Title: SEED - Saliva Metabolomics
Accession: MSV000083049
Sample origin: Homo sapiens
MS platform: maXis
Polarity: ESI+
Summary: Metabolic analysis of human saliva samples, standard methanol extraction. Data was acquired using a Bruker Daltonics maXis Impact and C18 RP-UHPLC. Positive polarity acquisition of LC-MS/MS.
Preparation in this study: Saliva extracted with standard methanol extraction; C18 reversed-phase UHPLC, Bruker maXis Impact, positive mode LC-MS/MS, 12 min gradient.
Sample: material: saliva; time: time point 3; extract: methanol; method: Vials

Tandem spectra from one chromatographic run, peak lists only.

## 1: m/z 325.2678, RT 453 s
MZ: 80.9481 114.0261 325.2672
relative abundance: 4 7 100

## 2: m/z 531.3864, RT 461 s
MZ: 135.1166 319.1161 375.1728 376.1808 531.3864
relative abundance: 2 2 3 2 100

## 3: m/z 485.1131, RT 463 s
MZ: 124.9379 263.0474 319.1099 375.1711 376.1815 431.2386 465.2364 466.2393 483.2420 485.1125
relative abundance: 13 15 44 64 8 6 38 8 24 100

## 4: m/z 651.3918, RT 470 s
MZ: 133.0853 161.1328 283.2632 509.4549 510.4561 648.4333 649.4334 651.3911
relative abundance: 7 5 28 11 6 6 9 100

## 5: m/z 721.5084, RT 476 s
MZ: 184.0742 282.2818 311.2941 312.2931 721.5070
relative abundance: 4 1 3 1 100

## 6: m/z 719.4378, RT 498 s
MZ: 133.0869 177.1124 184.0745 282.2810 283.2852 311.2952 312.2999 339.2903 377.2148 719.4370
relative abundance: 5 4 20 9 3 20 4 5 3 100

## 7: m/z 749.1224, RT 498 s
MZ: 184.0740 185.0770 310.3103 311.2959 339.2914 704.7748 705.0994 719.7765 746.5922 749.1227
relative abundance: 100 13 7 4 4 6 9 4 3 8

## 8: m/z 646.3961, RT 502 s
MZ: 133.0872 144.0758 210.1198 311.2939 312.2976 443.3806 631.7285 646.3961
relative abundance: 2 1 1 16 3 1 1 100

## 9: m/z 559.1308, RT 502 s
MZ: 175.1507 224.0639 225.0600 281.0543 299.0643 301.0579 355.0707 356.0749 357.0683 559.1308
relative abundance: 2 3 6 3 3 2 2 2 6 100

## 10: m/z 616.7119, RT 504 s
MZ: 311.2948 331.9580 393.9715 413.9755 415.9724 455.9819 477.9914 540.0061 558.0189 616.7102
relative abundance: 14 7 7 7 10 6 9 51 13 100

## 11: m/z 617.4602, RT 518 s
MZ: 351.9578 393.9670 413.9739 415.9792 455.9881 475.9946 477.9846 540.0049 558.0175 617.4598
relative abundance: 1 2 1 1 3 3 4 10 3 100

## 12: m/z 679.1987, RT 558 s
MZ: 142.9388 144.9305 164.9180 264.8473 369.3512 511.2805 536.5063 537.5048 538.5159 677.4554
relative abundance: 100 6 6 10 7 7 35 7 25 12

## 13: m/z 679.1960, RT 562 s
MZ: 142.9393 184.0728 264.8464 327.2527 369.3509 511.2879 536.5060 537.5015 538.5162 677.4636
relative abundance: 100 14 20 24 8 10 52 30 37 26

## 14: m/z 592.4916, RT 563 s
MZ: 81.0690 142.9394 144.9364 236.2373 264.2688 265.2696 310.3167 511.2867 589.3769 592.4911
relative abundance: 2 64 3 3 8 2 3 8 3 100

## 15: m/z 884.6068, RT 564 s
MZ: 305.9814 884.6066
relative abundance: 1 100

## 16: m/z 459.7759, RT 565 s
MZ: 97.0298 176.9706 188.9680 200.9687 218.9797 252.2682 264.2698 265.2740 278.9992 339.2079
relative abundance: 8 12 8 9 11 9 100 18 9 21

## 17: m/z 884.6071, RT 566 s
MZ: 884.6068
relative abundance: 100

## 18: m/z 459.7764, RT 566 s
MZ: 97.0296 176.9700 184.0274 218.9798 236.9891 264.2690 265.2732 282.2777 339.2054 341.1994
relative abundance: 6 13 11 8 6 100 23 12 13 6

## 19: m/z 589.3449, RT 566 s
MZ: 117.0705 323.2529 324.2564 325.2503 427.3137 428.3185 429.3153 587.3707 587.5496 589.3425
relative abundance: 6 100 25 4 34 10 3 3 5 3

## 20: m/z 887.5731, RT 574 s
MZ: 184.0731 262.2561 264.2698 283.0208 284.0010 305.9815 546.5260 884.6052 885.6099 887.5699
relative abundance: 3 2 9 8 2 2 5 34 23 100

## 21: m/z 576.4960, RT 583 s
MZ: 190.9017 573.4983 574.4948 574.5487 576.4982
relative abundance: 2 25 13 2 100

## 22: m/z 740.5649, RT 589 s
MZ: 149.0455 184.0742 281.0525 299.0637 359.0283 415.0420 601.5214 602.5216 738.5386 740.5637
relative abundance: 1 3 2 4 2 1 6 3 3 100

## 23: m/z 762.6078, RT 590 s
MZ: 184.0741 185.0777 264.2703 282.2804 300.2916 564.5370 582.5455 583.5494 600.5552 760.5836
relative abundance: 100 5 6 16 9 5 25 11 9 7

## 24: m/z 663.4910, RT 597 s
MZ: 184.0737 421.2695 519.4240 576.4615 577.4680 594.5081 595.5174 645.4813 661.4985 663.4905
relative abundance: 6 8 4 12 7 8 5 7 5 100

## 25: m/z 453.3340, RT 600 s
MZ: 123.0403 138.1256 166.1239 184.1322 184.8920 187.0373 205.0497 270.3194 451.2152 453.3281
relative abundance: 6 5 12 5 12 100 8 5 6 12

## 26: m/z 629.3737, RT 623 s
MZ: 211.0922 356.0721 457.3579 585.5313 625.5264 626.5106 627.2639 627.4918 627.5461 629.3710
relative abundance: 3 3 3 3 3 3 5 6 8 100

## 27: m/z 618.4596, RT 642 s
MZ: 80.9478 393.9742 455.9858 475.9965 477.9884 540.0021 558.0188 560.5022 561.5048 562.5093
relative abundance: 10 5 3 3 8 17 6 100 41 9

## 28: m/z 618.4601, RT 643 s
MZ: 393.9713 415.9744 455.9902 475.9973 477.9908 540.0047 558.0197 560.5022 561.5051 562.5051
relative abundance: 14 10 13 10 23 56 21 100 29 10

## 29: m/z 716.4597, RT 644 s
MZ: 184.0745 255.1246 283.2663 587.4684 588.4780 712.6286 713.3671 713.6179 714.6252 716.4613
relative abundance: 4 5 9 9 10 5 5 14 8 100

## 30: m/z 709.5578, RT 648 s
MZ: 256.8212 575.4683 587.4651 639.4978 640.4986 706.5509 707.1676 707.4428 707.4888 709.5584
relative abundance: 2 2 2 6 3 1 4 2 2 100
